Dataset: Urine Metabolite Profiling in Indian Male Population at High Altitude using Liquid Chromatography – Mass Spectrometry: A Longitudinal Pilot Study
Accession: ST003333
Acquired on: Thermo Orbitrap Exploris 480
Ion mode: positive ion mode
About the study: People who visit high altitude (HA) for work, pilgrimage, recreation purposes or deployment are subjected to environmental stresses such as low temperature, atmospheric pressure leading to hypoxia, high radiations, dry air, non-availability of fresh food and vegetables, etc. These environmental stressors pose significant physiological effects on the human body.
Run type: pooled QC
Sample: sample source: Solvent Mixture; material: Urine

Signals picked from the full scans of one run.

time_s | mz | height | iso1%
434 | 552.2469 | 1.8e6 | -
435 | 529.2402 | 1.7e7 | -
435 | 119.0857 | 1.4e7 | -
435 | 448.2187 | 1.2e7 | -
435 | 504.2814 | 1.1e7 | 22
435 | 465.2492 | 1.1e7 | 30
435 | 451.1947 | 8.0e6 | -
435 | 427.1972 | 7.1e6 | -
435 | 253.1440 | 6.8e6 | -
435 | 179.1070 | 5.1e6 | -
435 | 298.1847 | 4.0e6 | -
435 | 492.2239 | 3.9e6 | -
435 | 531.2812 | 3.0e6 | -
435 | 544.2763 | 2.7e6 | -
435 | 315.1807 | 2.6e6 | -
435 | 293.1753 | 2.6e6 | -
435 | 369.2280 | 2.4e6 | -
436 | 534.3283 | 1.3e7 | 30
436 | 478.2656 | 1.1e7 | 26
436 | 360.2752 | 8.0e6 | -
436 | 156.1385 | 7.8e6 | -
436 | 277.2167 | 7.1e6 | 25
436 | 370.1691 | 7.0e6 | -
436 | 531.2558 | 6.1e6 | -
436 | 114.1279 | 6.1e6 | -
436 | 432.2238 | 6.1e6 | 24
436 | 251.1646 | 5.1e6 | -
436 | 184.1335 | 4.6e6 | -
436 | 214.1442 | 4.4e6 | -
436 | 288.1269 | 4.1e6 | -
436 | 279.1595 | 3.9e6 | -
436 | 253.1803 | 3.8e6 | -
436 | 420.2238 | 3.7e6 | -
436 | 298.2018 | 3.5e6 | -
436 | 428.3017 | 3.5e6 | -
436 | 297.1702 | 3.2e6 | -
436 | 471.2236 | 3.1e6 | -
436 | 177.0913 | 3.1e6 | -
436 | 351.2173 | 2.7e6 | -
436 | 443.2287 | 2.6e6 | -
436 | 498.2236 | 2.5e6 | -
436 | 295.1909 | 2.4e6 | -
436 | 464.3016 | 2.2e6 | -
436 | 261.1490 | 2.1e6 | -
436 | 388.2339 | 1.9e6 | -
437 | 524.3075 | 1.2e7 | -
437 | 251.1283 | 9.6e6 | -
437 | 233.1177 | 7.0e6 | -
437 | 296.1862 | 7.0e6 | -
437 | 277.1804 | 6.5e6 | -
437 | 602.3545 | 4.9e6 | -
437 | 305.2117 | 4.1e6 | -
437 | 309.2067 | 3.7e6 | -
437 | 645.3601 | 3.2e6 | -
437 | 371.2071 | 2.8e6 | -
437 | 215.1645 | 2.5e6 | -
437 | 291.1960 | 2.4e6 | -
437 | 516.2810 | 2.3e6 | -
437 | 412.1798 | 2.2e6 | -
437 | 391.1974 | 2.0e6 | -
437 | 400.2337 | 2.0e6 | -
438 | 596.3803 | 1.6e7 | -
438 | 446.2394 | 1.5e7 | 22
438 | 204.0870 | 5.7e6 | -
438 | 474.2342 | 5.7e6 | -
438 | 616.3693 | 5.6e6 | -
438 | 319.2271 | 5.1e6 | -
438 | 389.2179 | 4.4e6 | -
438 | 189.1641 | 3.5e6 | -
438 | 345.2393 | 2.9e6 | -
438 | 443.1919 | 2.7e6 | -
438 | 314.1427 | 2.6e6 | -
438 | 274.2746 | 2.2e6 | -
438 | 474.2168 | 2.2e6 | -
438 | 397.2228 | 2.0e6 | -
438 | 406.2444 | 1.9e6 | -
438 | 340.1584 | 1.8e6 | -
439 | 246.2432 | 1.5e7 | -
439 | 530.2969 | 9.1e6 | 22
439 | 301.2167 | 9.1e6 | -
439 | 358.1691 | 7.7e6 | -
439 | 355.2638 | 3.5e6 | -
439 | 550.3233 | 3.0e6 | -
439 | 393.1915 | 2.9e6 | -
439 | 379.2124 | 2.7e6 | -
439 | 477.2472 | 2.3e6 | -
439 | 431.1920 | 2.2e6 | -
439 | 385.2787 | 2.0e6 | -
439 | 566.2241 | 1.9e6 | -
439 | 463.2348 | 1.7e6 | -
440 | 221.1540 | 9.3e6 | 18
440 | 483.1982 | 6.8e6 | -
440 | 222.1129 | 6.2e6 | -
440 | 315.2312 | 6.1e6 | -
440 | 255.1596 | 6.1e6 | -
440 | 440.1925 | 5.5e6 | -
440 | 147.0807 | 5.1e6 | -
440 | 508.2222 | 5.0e6 | -
440 | 675.4072 | 4.2e6 | -
440 | 506.2606 | 3.4e6 | -
